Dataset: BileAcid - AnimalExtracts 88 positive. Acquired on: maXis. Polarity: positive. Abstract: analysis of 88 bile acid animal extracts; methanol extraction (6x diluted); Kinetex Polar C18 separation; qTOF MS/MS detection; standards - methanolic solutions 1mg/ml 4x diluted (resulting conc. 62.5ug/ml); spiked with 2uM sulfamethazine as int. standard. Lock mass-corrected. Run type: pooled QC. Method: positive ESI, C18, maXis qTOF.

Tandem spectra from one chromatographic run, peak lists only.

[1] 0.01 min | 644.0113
Ion m/z	204.9810	224.9720	313.9409	518.0142	519.9932	539.9982	582.0038	602.0186	603.0326	619.9675	644.0103
Height	53	51	55	60	57	55	75	352	55	61	1000

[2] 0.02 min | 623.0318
Ion m/z	289.9447	331.9550	351.9602	353.9569	373.9644	393.9701	413.9767	415.9729	455.9867	457.9814	475.9933	477.9896	478.9888	540.0056	541.0073	558.0155	559.0184	623.0327
Height	51	88	64	45	36	176	134	122	159	53	182	302	36	901	108	264	39	1000

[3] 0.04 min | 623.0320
Ion m/z	289.9430	290.9279	331.9537	351.9599	353.9575	393.9706	413.9764	415.9722	455.9866	457.9834	475.9942	477.9896	478.9926	540.0063	541.0096	558.0159	559.0207	623.0320
Height	63	42	101	60	42	195	124	134	186	48	215	364	49	937	111	315	40	1000

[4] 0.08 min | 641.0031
Ion m/z	348.0122	478.0117	538.0164	540.0066	602.0215	635.9894
Height	51	58	56	55	1000	51

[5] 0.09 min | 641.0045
Ion m/z	561.9928	582.0151	602.0189	603.0248	622.0261	637.9794	641.0087
Height	60	97	1000	260	68	68	128

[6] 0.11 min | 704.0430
Ion m/z	456.9098	602.0258	644.0107	645.0107
Height	55	351	1000	342

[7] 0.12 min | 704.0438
Ion m/z	247.9255	562.0121	602.0220	603.0222	644.0096	645.0175
Height	37	42	260	69	1000	237

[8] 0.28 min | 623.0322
Ion m/z	289.9436	329.9578	331.9536	351.9602	353.9556	393.9704	413.9767	415.9733	455.9871	457.9832	475.9938	477.9887	540.0057	541.0081	558.0170	559.0183	623.0319
Height	52	40	91	71	42	176	112	105	158	52	177	333	866	99	297	36	1000

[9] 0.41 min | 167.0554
Ion m/z	104.9746	120.9830	124.0866	133.0148	151.0246
Height	448	423	562	826	1000

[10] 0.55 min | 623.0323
Ion m/z	287.9485	289.9431	290.9287	331.9544	351.9617	373.9634	393.9708	413.9772	415.9724	455.9889	457.9857	475.9931	477.9901	478.9858	540.0065	541.0103	558.0171	623.0327
Height	42	60	40	104	70	43	190	132	113	169	43	186	339	52	974	120	282	1000

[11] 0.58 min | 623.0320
Ion m/z	125.9925	289.9440	290.9277	331.9532	351.9604	353.9542	393.9708	413.9786	415.9736	455.9888	457.9869	475.9937	477.9898	540.0061	541.0115	558.0162	559.0192	623.0324
Height	43	60	37	91	63	36	175	112	110	167	40	175	317	883	106	280	37	1000

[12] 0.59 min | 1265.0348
Ion m/z	425.7497	622.0349	644.0131	645.0211
Height	55	115	1000	194

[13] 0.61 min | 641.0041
Ion m/z	393.9744	559.7933	582.0063	602.0231	603.0269	604.0217	641.0029
Height	104	104	125	1000	303	131	177

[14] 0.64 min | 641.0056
Ion m/z	107.0013	182.0799	373.9724	540.0031	602.0220	603.0298	641.0093
Height	140	119	112	127	1000	260	185

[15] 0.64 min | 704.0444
Ion m/z	135.0020	332.9963	582.0082	602.0096	622.0197	644.0103	645.0286	646.0009	685.9590
Height	53	51	63	149	61	1000	250	88	61

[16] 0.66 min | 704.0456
Ion m/z	582.0230	602.0284	603.0193	622.0256	631.6995	644.0132	645.0182	657.9936	685.9736
Height	52	160	53	71	45	1000	208	49	73

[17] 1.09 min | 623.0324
Ion m/z	287.9469	289.9436	331.9545	351.9601	393.9710	395.9629	413.9763	415.9726	455.9859	457.9851	475.9928	477.9891	478.9872	540.0064	541.0084	558.0168	559.0203	623.0320
Height	38	67	93	67	199	38	127	125	168	52	187	371	44	1000	94	303	38	999

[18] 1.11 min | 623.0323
Ion m/z	269.9383	287.9469	289.9430	331.9532	351.9609	393.9724	395.9681	413.9779	415.9738	455.9879	457.9845	475.9943	477.9890	540.0070	541.0084	558.0168	559.0197	623.0317
Height	37	39	60	87	73	172	38	124	119	168	61	198	309	911	115	288	38	1000

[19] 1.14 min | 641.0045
Ion m/z	540.0027	602.0200	603.0399	622.0191
Height	145	1000	153	83

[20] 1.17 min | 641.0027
Ion m/z	450.9929	455.9951	513.2547	518.0110	582.0132	602.0250	603.0286	623.0264
Height	74	73	74	77	75	1000	123	63

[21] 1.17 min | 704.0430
Ion m/z	425.9380	582.0364	602.0175	644.0109	645.0095	685.9776
Height	42	63	311	1000	124	47

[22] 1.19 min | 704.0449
Ion m/z	134.9942	371.9623	396.7522	582.0201	602.0247	622.0315	644.0103	645.0183	685.9781
Height	39	49	38	60	265	54	1000	247	54

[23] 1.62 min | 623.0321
Ion m/z	289.9443	331.9554	351.9602	353.9539	373.9648	393.9696	413.9754	415.9723	455.9852	457.9830	475.9927	477.9885	540.0055	541.0081	558.0155	623.0306
Height	56	100	69	42	38	183	117	102	179	47	173	328	927	100	306	1000

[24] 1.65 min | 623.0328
Ion m/z	287.9483	289.9428	331.9535	351.9581	353.9546	393.9702	413.9772	415.9726	455.9865	457.9842	475.9926	477.9890	478.9916	540.0059	541.0102	558.0169	559.0198	623.0317
Height	47	57	105	66	48	186	126	135	204	52	201	344	45	963	112	332	37	1000

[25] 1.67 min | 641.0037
Ion m/z	540.0126	582.0172	602.0233	603.0178	604.0167
Height	80	106	1000	176	78

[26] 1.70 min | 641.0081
Ion m/z	562.0173	602.0204	603.0313	641.0118
Height	165	1000	116	178

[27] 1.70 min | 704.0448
Ion m/z	539.9977	582.0373	602.0272	622.0266	644.0127	645.0185	657.9816
Height	68	65	220	44	1000	160	46

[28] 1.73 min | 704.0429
Ion m/z	207.0571	361.0050	510.4998	561.9956	602.0228	622.0260	644.0121	645.0104	646.0164	685.9612
Height	45	42	36	38	228	90	1000	124	68	52

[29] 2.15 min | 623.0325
Ion m/z	269.9383	289.9452	331.9545	351.9607	353.9547	373.9638	393.9715	413.9773	415.9726	455.9881	457.9825	475.9939	477.9908	478.9941	540.0067	541.0082	558.0177	623.0325
Height	41	55	98	74	51	41	214	113	117	176	48	193	356	44	958	105	343	1000

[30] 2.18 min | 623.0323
Ion m/z	289.9430	331.9550	333.9481	351.9591	353.9551	393.9705	395.9665	413.9770	415.9722	455.9879	457.9843	475.9936	477.9895	478.9880	540.0060	541.0100	558.0157	623.0317
Height	48	125	42	81	60	199	39	137	130	182	53	217	382	44	1000	114	317	993

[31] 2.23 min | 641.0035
Ion m/z	157.0017	300.9967	331.0078	518.0008	540.0032	562.0219	602.0294	603.0297	622.0318	637.9766	641.0008
Height	94	81	77	89	256	82	1000	86	96	141	331

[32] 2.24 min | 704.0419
Ion m/z	582.0193	602.0222	603.0287	622.0247	644.0110	645.0187	685.9879
Height	47	177	110	51	1000	167	82

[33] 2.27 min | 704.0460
Ion m/z	602.0217	622.0313	644.0117	645.0173	677.9876	685.9922	686.9690
Height	266	52	1000	96	74	60	51

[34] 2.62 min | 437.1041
Ion m/z	124.0853	156.0072	204.0430	204.9740	213.9868	279.0897	280.0926	282.0842	298.0655	301.0673	307.0698	317.0397	335.0474	351.0300	353.0625	369.0452	371.0684	372.0725
Height	200	187	261	58	64	539	109	58	89	125	60	156	134	61	88	58	1000	152

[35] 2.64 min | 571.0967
Ion m/z	124.0878	204.0438	226.0272	279.0903	280.0896	293.0133	294.0196	295.0079	301.0724	302.0760	303.0710	345.0005	363.0112
Height	14	22	35	57	17	156	17	22	1000	160	40	16	43

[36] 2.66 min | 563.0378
Ion m/z	108.0459	156.0097	157.0150	204.0427	271.0292	272.0272	273.0256	279.0918	290.0118	293.0129	294.0154	295.0097	308.9819	311.0229	334.0391	344.9983	363.0106	364.0129
Height	17	103	20	19	51	12	15	17	15	1000	145	71	15	36	15	62	107	28

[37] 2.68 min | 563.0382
Ion m/z	108.0413	156.0110	271.0313	272.0383	279.0876	290.0123	293.0137	294.0147	295.0099	308.9772	311.0262	326.9857	344.9998	346.0005	363.0107	364.0123	366.9951
Height	18	116	59	14	11	15	1000	131	84	12	28	10	36	11	110	21	12

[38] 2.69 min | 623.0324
Ion m/z	289.9434	291.9394	331.9524	333.9504	351.9599	393.9706	413.9772	415.9729	455.9864	457.9842	475.9941	477.9904	478.9854	540.0061	541.0088	558.0162	559.0191	623.0317
Height	65	47	107	37	74	207	116	114	186	55	195	351	48	884	103	280	43	1000

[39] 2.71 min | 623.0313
Ion m/z	269.9368	289.9424	331.9554	351.9589	353.9544	373.9654	393.9699	413.9758	415.9747	455.9876	457.9834	475.9942	477.9891	478.9861	540.0060	541.0087	558.0165	623.0321
Height	42	63	109	60	39	38	203	151	140	172	59	205	373	44	988	131	332	1000

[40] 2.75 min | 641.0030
Ion m/z	302.8890	562.0059	602.0223	603.0247	641.0048
Height	73	94	1000	183	289

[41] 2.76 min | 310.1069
Ion m/z	182.0644	210.0558	210.0894	211.0595	230.8909	236.0719	238.0868	239.0888	240.0907	282.0779	283.0800	310.1082
Height	78	193	114	43	19	42	1000	215	19	284	96	596

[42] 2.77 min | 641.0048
Ion m/z	288.9351	393.9600	494.5969	519.0018	582.0367	602.0203	603.0266	622.0278
Height	74	70	73	61	72	1000	148	72

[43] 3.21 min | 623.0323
Ion m/z	289.9434	291.9399	331.9547	351.9594	353.9556	373.9638	393.9710	413.9775	415.9721	455.9876	457.9814	475.9944	477.9895	478.9872	540.0067	541.0069	558.0168	623.0320
Height	67	45	112	65	48	49	191	135	146	187	54	208	369	48	1000	128	301	985

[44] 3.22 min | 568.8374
Ion m/z	213.0890	226.1179	227.1127	230.1127	231.1145	297.2458	325.1831	339.2064	352.8975	359.1949	388.0193	409.0233	468.2524	553.3334
Height	107	195	91	1000	81	52	54	105	69	55	56	64	241	76

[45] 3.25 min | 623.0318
Ion m/z	289.9422	331.9535	333.9519	351.9622	353.9547	373.9630	393.9709	413.9779	415.9743	455.9878	457.9836	475.9930	477.9904	478.9867	540.0066	541.0073	558.0178	623.0320
Height	59	85	37	64	56	38	196	107	121	171	43	172	333	43	889	110	288	1000

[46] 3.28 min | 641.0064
Ion m/z	317.1043	539.9991	582.0084	602.0242	603.0289	622.0220	641.0056
Height	57	65	50	1000	146	59	176

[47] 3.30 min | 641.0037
Ion m/z	279.1534	311.9452	373.9704	503.8548	539.9887	582.0178	583.0203	598.9721	602.0236	603.0314
Height	79	60	55	70	69	130	78	56	1000	90

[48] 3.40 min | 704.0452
Ion m/z	520.0026	602.0210	644.0131	645.0026	658.9848	685.9979
Height	59	73	1000	167	53	58

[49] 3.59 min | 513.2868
Ion m/z	120.0812	171.1503	195.1129	199.1091	199.1447	209.0917	217.1334	245.1135	246.1174	342.1801	343.1770	355.1672	358.2178	427.2705	455.2652	456.2783	472.2887	486.2673
Height	77	303	104	99	152	96	155	1000	138	263	121	76	188	142	209	74	214	84

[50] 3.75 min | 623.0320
Ion m/z	269.9368	287.9472	289.9427	331.9539	351.9596	393.9710	395.9659	413.9749	415.9721	455.9870	457.9841	475.9927	477.9899	478.9879	540.0053	541.0091	558.0167	623.0320
Height	50	47	61	114	94	219	49	138	143	203	68	231	381	49	975	119	326	1000

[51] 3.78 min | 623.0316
Ion m/z	287.9472	289.9437	329.9607	331.9544	351.9585	353.9542	393.9705	395.9658	413.9751	415.9728	455.9869	457.9828	475.9942	477.9893	540.0060	541.0087	558.0173	623.0314
Height	50	68	36	98	69	37	183	35	116	116	169	53	193	356	846	87	308	1000

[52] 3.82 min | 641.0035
Ion m/z	217.1282	536.0208	540.0154	562.0153	582.0211	602.0228
Height	136	123	111	160	119	1000

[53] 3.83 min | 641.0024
Ion m/z	434.0948	518.0058	547.0353	602.0272	603.0196	632.0145	640.9974
Height	93	102	109	1000	135	88	198

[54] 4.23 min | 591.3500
Ion m/z	105.0704	117.0698	155.0860	179.0849	191.0849	218.1088	233.1322	234.1360	278.1899	279.1937	280.1953
Height	24	23	15	11	30	14	221	38	1000	194	15

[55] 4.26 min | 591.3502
Ion m/z	105.0712	117.0697	155.0843	191.0847	218.1100	233.1322	234.1366	278.1905	279.1937	280.1968
Height	26	42	12	34	13	224	42	1000	248	24

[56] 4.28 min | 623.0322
Ion m/z	289.9420	329.9565	331.9532	351.9610	353.9561	373.9638	393.9719	413.9768	415.9723	455.9867	457.9839	475.9936	477.9896	540.0064	541.0110	558.0170	559.0187	623.0322
Height	57	45	108	93	46	44	237	146	144	182	66	232	392	1000	100	328	45	971

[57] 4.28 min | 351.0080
Ion m/z	141.0728	267.4711	270.4799	286.9972	320.4780	334.1031
Height	125	122	129	147	156	1000

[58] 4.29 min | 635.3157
Ion m/z	151.9810	233.1315	278.1888	279.1883	312.1234	313.1285	334.1097	596.0148
Height	46	270	1000	122	273	79	56	43

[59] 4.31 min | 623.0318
Ion m/z	269.9370	289.9427	329.9572	331.9548	351.9583	353.9572	393.9712	413.9783	415.9736	455.9879	457.9855	475.9927	477.9892	478.9912	540.0054	541.0090	558.0163	623.0321
Height	40	50	43	95	78	45	195	124	116	167	51	184	371	37	961	113	280	1000

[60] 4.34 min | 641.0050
Ion m/z	455.9876	544.9995	582.0278	602.0253	603.0187	641.0051
Height	113	98	153	1000	105	127

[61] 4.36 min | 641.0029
Ion m/z	128.0634	190.9981	525.0220	602.0197	603.0240	640.9962
Height	137	137	162	1000	240	226

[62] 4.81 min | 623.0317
Ion m/z	269.9365	289.9425	290.9275	331.9542	351.9620	373.9643	393.9705	413.9752	415.9713	455.9870	457.9837	475.9937	477.9887	478.9874	540.0066	541.0099	558.0167	623.0319
Height	44	75	40	131	100	45	219	135	142	224	68	214	381	48	984	106	300	1000

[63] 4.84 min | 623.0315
Ion m/z	289.9432	322.1049	323.1083	324.1104	331.9548	351.9605	393.9706	413.9770	415.9712	455.9888	475.9951	477.9890	540.0059	541.0073	558.0157	623.0317
Height	11	1000	195	27	17	12	36	22	25	33	32	66	166	21	53	169

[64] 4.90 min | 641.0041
Ion m/z	133.9681	170.9662	602.0294	603.0231
Height	222	232	1000	327

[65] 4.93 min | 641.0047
Ion m/z	475.8425	518.0123	582.0200	602.0300	603.0205	604.0345
Height	104	138	93	1000	117	99

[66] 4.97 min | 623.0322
Ion m/z	269.9366	289.9453	290.9283	291.9373	331.9540	351.9603	353.9559	393.9711	413.9772	415.9731	455.9868	457.9825	475.9931	477.9892	540.0056	541.0062	558.0164	623.0317
Height	44	50	43	40	106	71	44	208	131	127	187	76	205	353	1000	111	308	959

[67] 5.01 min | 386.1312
Ion m/z	106.0667	108.0438	145.0764	156.0124	157.0482	197.0820	202.0973	214.0838	215.0939	229.1083	230.1151	231.1230	232.1259	245.1003	293.0752	311.0777	320.1522	386.1292
Height	54	39	26	136	47	30	112	65	90	1000	515	543	48	39	52	39	81	470

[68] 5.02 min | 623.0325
Ion m/z	289.9443	329.9596	331.9543	351.9598	353.9562	393.9701	395.9672	413.9758	415.9707	455.9870	457.9829	475.9933	477.9884	478.9882	540.0060	541.0084	558.0162	623.0317
Height	72	51	104	65	42	229	43	132	129	228	63	198	398	54	1000	96	299	1000

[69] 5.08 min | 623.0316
Ion m/z	269.9366	289.9440	291.9367	331.9533	351.9590	353.9544	373.9601	393.9701	413.9747	415.9728	455.9863	457.9815	475.9928	477.9892	540.0056	541.0081	558.0169	623.0314
Height	49	56	53	109	97	57	46	229	139	155	210	70	254	374	1000	122	356	958

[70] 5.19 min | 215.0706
Ion m/z	103.0053	113.9627	131.9731	137.9686	184.1142	212.1057	213.1142
Height	111	274	300	117	923	1000	191

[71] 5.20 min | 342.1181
Ion m/z	212.1058	268.0970	269.1003	270.1024	286.1077	287.1098	288.1094	306.0421	314.0468	326.0475	327.0867	328.0970	332.0557	334.0979	340.1364
Height	41	1000	167	23	443	76	13	11	18	19	11	10	61	29	11

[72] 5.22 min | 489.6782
Ion m/z	268.0966	269.1002	286.1084	305.0798	314.0865	319.0962	328.1020	329.1042	333.1118	333.2619	334.1123	342.1175	343.1211	344.1145	354.1277	388.1064	489.6774
Height	70	13	15	17	86	79	268	22	451	18	43	1000	91	19	21	26	148

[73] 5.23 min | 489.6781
Ion m/z	268.0968	269.0995	286.1084	305.0813	314.0866	319.0970	328.1021	329.1052	333.1119	333.2589	334.1128	335.1076	342.1177	343.1206	344.1164	354.1255	388.1058	489.6773
Height	76	14	18	15	83	74	272	23	426	14	47	11	1000	90	19	22	22	124

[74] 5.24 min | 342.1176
Ion m/z	184.1154	212.1077	268.0970	269.0981	286.1088	287.1151	305.0835	314.0476	314.0872	319.0895	326.0528	327.0952	330.0775	332.0574	334.0983	337.1259	340.1425	342.1190
Height	53	113	1000	178	557	117	35	34	48	33	36	26	24	75	41	25	24	71
